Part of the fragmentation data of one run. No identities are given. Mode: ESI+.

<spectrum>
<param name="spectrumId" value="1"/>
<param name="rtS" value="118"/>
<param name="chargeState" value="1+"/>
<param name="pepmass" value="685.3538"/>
<masses>129.102 171.076 228.098 245.114 302.171 359.193 398.168 483.257 511.252 529.262 530.265</masses>
<heights>5 11 5 4 39 19 9 7 7 100 17</heights>
</spectrum>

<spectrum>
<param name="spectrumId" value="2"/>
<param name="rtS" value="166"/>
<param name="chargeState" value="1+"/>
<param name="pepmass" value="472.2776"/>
<masses>143.118 171.077 189.124 302.171 303.175</masses>
<heights>5 25 5 100 11</heights>
</spectrum>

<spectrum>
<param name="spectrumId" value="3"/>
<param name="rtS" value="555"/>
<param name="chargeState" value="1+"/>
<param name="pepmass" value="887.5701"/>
<masses>645.346 646.350 887.570</masses>
<heights>23 5 100</heights>
</spectrum>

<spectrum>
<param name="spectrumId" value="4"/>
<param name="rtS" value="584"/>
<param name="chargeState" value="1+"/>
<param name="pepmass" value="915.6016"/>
<masses>116.114 121.871 123.042 159.101 181.084 189.228 314.209 314.225 314.242 606.374 645.347 646.348 673.378 674.379 898.924 915.602</masses>
<heights>1 1 1 1 1 1 1 1 1 1 15 3 6 1 1 100</heights>
</spectrum>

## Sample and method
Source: Roseateles sp. YR242
MS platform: Q Exactive
Strain: Roseateles sp. YR242
Method: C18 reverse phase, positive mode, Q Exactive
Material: culture supernatant
Medium: R2A
Extract: methanol-water (1:1)
Title: Populus trees 153 microbial isolates
